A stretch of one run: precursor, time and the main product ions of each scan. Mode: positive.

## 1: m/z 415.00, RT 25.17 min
top: 395.40 397.25 | high: 119.47 396.42 398.06 | mid: 133.44 157.25 251.11 277.17 279.15 283.42 290.42 295.18 303.32 312.40 319.26 325.33 353.61 356.47 360.25 363.33 369.36 371.50 391.79 393.38 397.60 398.42 407.21

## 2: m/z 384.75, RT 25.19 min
top: 348.49 352.47 366.35 | high: 121.49 123.54 282.17 296.83 324.26 331.46 338.36 351.52 365.26 367.17 368.28 378.00 382.35 | mid: 139.50 189.13 220.50 225.32 243.13 334.76 337.08 339.40 344.26 353.26 369.88 376.88

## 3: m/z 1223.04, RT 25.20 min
top: 1222.98 | high: 1040.07 1223.22 | mid: 878.07 | low: 716.03 879.05 1040.32 1041.13 1204.89

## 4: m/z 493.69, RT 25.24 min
top: 195.16 475.31 | high: 401.25 476.28 479.56 | mid: 177.18 195.42 299.31 339.33 402.23 408.49 422.49 437.23 475.58 477.42 | low: 177.46 196.09 299.64 300.38 340.38 401.44 402.41 419.19 422.72 465.42 471.73 482.74 487.33

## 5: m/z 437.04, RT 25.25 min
top: 299.36 303.24 | high: 421.37 | mid: 155.39 276.88 299.63 300.26 304.25 357.42 366.54 372.35 373.18 379.14 381.10 383.30 392.29 408.39 409.34 413.43 417.14 417.71 419.44 419.71 420.44 426.20 426.69 428.52 429.68

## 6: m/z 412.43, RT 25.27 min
top: 395.31 | high: 352.45 368.38 393.27 396.48 | mid: 162.39 254.35 297.47 309.38 312.13 329.81 331.87 345.99 348.28 353.32 356.44 364.68 366.37 367.30 375.02 379.16 383.57 389.77 390.75 394.21 395.86 397.38 403.25

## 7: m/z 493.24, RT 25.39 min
top: 195.17 475.25 | high: 401.26 | mid: 177.23 195.43 299.37 339.26 366.42 402.20 422.39 471.77 475.55 476.26 477.37 479.56 | low: 300.33 338.46 401.50 419.28 437.26 453.36 453.82 456.20 473.35 478.43 482.43 482.71 483.28

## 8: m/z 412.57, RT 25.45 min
top: 395.31 | high: 393.29 | mid: 297.35 299.08 301.15 332.76 339.28 340.26 342.18 352.43 353.56 354.67 355.37 358.26 366.41 380.32 383.34 384.27 388.08 388.76 393.69 394.19 395.81 396.39 396.63 402.36 402.76 403.53

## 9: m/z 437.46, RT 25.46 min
top: 303.17 421.39 | high: 299.34 300.37 357.40 419.44 | mid: 304.13 357.65 358.36 365.39 366.40 370.99 375.26 380.38 383.36 384.29 392.30 392.82 407.23 408.71 413.43 414.12 417.74 419.77 420.87 422.31 422.59 428.80

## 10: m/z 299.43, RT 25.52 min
top: 243.31 280.32 281.06 282.35 | high: 109.34 125.50 137.51 138.26 196.38 201.04 207.31 239.38 242.13 243.85 247.26 257.44 261.26 268.13 270.33 275.90 276.90 279.76 281.37 283.16 299.11 | mid: 111.63 163.41 263.33

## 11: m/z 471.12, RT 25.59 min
top: 435.29 | high: 299.34 453.26 | mid: 300.32 435.55 436.27 454.31 | low: 299.67 436.52 437.33 451.31 452.46 453.59 453.87 455.26

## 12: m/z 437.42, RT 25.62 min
top: 303.15 421.35 | high: 299.32 300.34 357.46 417.73 420.61 422.34 | mid: 297.63 304.13 317.42 358.35 366.50 383.31 391.03 393.31 398.97 413.47 414.74 418.13 419.34 421.63 422.76 424.10 427.39 428.33 429.86 435.63

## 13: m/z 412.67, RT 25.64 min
top: 352.42 393.31 395.33 396.36 | high: 338.44 339.18 353.22 354.09 366.27 367.44 383.27 388.83 394.07 396.72 404.18 | mid: 225.16 283.35 301.04 347.82 356.36 357.45 372.95 387.87 389.88 391.24 401.76 403.32 405.81

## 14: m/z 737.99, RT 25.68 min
top: 547.84 555.24 | high: 659.33 691.68 697.95 718.58 720.59 721.41 728.88 729.51 737.77 | mid: 354.26 483.26 503.28 523.23 540.84 542.38 545.32 555.63 588.89 620.69 639.49 642.13 680.46 715.26 717.36 722.03 728.40

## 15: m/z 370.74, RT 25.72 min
top: 268.33 347.80 | high: 282.75 334.00 337.30 348.88 349.13 352.44 353.14 354.12 355.01 356.08 360.20 | mid: 273.03 277.22 310.32 313.43 322.63 324.21 324.76 330.92 336.26 345.97 347.00 348.26 350.99 355.47 362.88

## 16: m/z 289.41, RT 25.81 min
top: 233.18 | mid: 177.17 233.44 246.95 | low: 234.23 250.38 261.13 265.08 265.97 270.18 271.93

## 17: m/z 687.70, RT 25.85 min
top: 669.42 | high: 331.03 349.01 533.35 641.62 670.33 671.01 | mid: 302.25 366.50 367.38 441.20 462.13 462.63 515.34 541.63 572.59 597.35 630.98 642.40 643.53 646.43 659.46 660.54 661.38 665.46 668.40 680.50 685.57

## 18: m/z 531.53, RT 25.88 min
top: 519.33 519.74 | high: 510.24 512.86 513.50 515.37 520.51 522.66 522.98 | mid: 338.28 441.05 472.39 487.26 490.70 494.64 508.44 509.33 511.35 511.75 512.21 513.88 514.29 514.77 516.08 519.91 521.32 521.78 524.29

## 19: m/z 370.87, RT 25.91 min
top: 347.81 352.28 | high: 268.32 269.25 313.32 325.79 336.15 355.08 | mid: 256.93 303.72 312.15 322.38 327.30 328.06 329.02 332.21 333.26 334.18 335.29 348.29 348.86 349.80 350.82 351.35 353.39 353.79 354.39 360.01

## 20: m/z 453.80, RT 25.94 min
top: 435.30 | high: 436.27 | mid: 299.29 313.36 435.56 437.29 | low: 314.32 436.54

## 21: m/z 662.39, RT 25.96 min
top: 495.33 551.35 | high: 523.55 552.33 607.43 608.42 | mid: 337.38 341.38 360.15 391.15 473.29 496.29 549.03 594.88 599.40 601.12 603.46 614.38 625.56 629.56 630.20 642.55 643.50 644.41 645.45 646.51 652.59 653.86

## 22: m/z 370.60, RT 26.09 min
top: 347.82 | high: 268.36 313.12 346.75 348.87 352.34 353.29 359.68 | mid: 257.22 310.06 311.25 324.31 327.26 334.19 335.24 336.21 345.81 351.02 351.83 353.73 354.32 354.59 355.34 356.06 356.71 361.21 362.69 363.47

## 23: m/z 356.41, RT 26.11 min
top: 289.18 | high: 285.09 337.26 338.25 339.30 346.76 | mid: 146.38 237.38 254.76 257.15 288.01 293.39 315.98 324.28 324.51 325.38 328.01 332.57 333.35 333.85 334.26 336.19 338.81 339.74 340.21 341.97 344.21 348.13

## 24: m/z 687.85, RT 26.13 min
top: 349.03 669.22 670.45 | high: 331.04 366.33 515.29 533.30 552.13 574.26 595.24 666.13 669.64 676.15 | mid: 195.02 272.26 367.54 475.42 538.46 582.01 631.03 641.41 642.32 643.22 647.15 668.29 671.64 672.42 678.09

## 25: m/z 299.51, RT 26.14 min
top: 243.35 280.33 281.27 282.39 | high: 109.61 167.50 171.26 203.25 205.44 230.17 237.13 245.34 255.38 257.92 263.33 276.85 281.98 283.17 285.01 296.51 | mid: 123.40 202.13 223.38 259.28 261.38 266.26 268.16 289.25

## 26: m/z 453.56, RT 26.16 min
top: 435.28 | high: 436.26 | mid: 299.33 313.38 435.53 437.28 | low: 300.36 436.52

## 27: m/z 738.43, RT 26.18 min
top: 547.78 554.76 | high: 548.22 555.31 719.38 729.55 729.95 738.64 | mid: 368.17 389.21 474.31 546.30 565.40 572.45 573.83 597.55 603.51 624.59 679.88 698.79 701.78 702.46 714.76 715.88 720.45 721.19 721.44 730.51

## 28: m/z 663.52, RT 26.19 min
top: 523.57 551.36 607.42 | high: 339.39 495.27 552.38 645.34 647.39 | mid: 337.35 437.24 473.33 475.40 524.54 541.76 551.63 553.39 555.28 607.63 608.39 615.16 618.15 627.37 643.38 643.65 644.32 645.66 646.51 653.69

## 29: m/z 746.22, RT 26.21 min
top: 547.78 554.81 | high: 555.44 580.80 662.56 672.60 677.51 677.84 678.45 727.53 731.15 736.08 736.49 737.44 | mid: 268.94 493.27 506.19 545.80 601.88 607.31 656.83 659.41 707.63 708.61 726.76 732.38 733.13 735.53

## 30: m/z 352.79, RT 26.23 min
top: 329.41 | high: 330.42 | mid: 329.64 330.78 331.39 333.24 335.29 | low: 145.28 175.26 203.26 225.22 262.64 293.21 297.38 300.26 315.13 328.09 332.61 334.38 336.10 338.37 339.96 341.27

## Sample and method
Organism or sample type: Actinobacteria
Instrument: amaZon ETD
Preparation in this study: 1 L cultures in IPS-2 medium extracted with EtOAc or BuOH; 100 ug analysed by LC-MS/MS on amaZon ETD ion trap.
Medium: IPS-2
Strain: CNT335
Method: amaZon ETD ion trap
Extract: butanol
Title: actinomycete CNQ796, CNQ027, CNP993, CNP994, CNT335, CNX449, CNX657 extracts
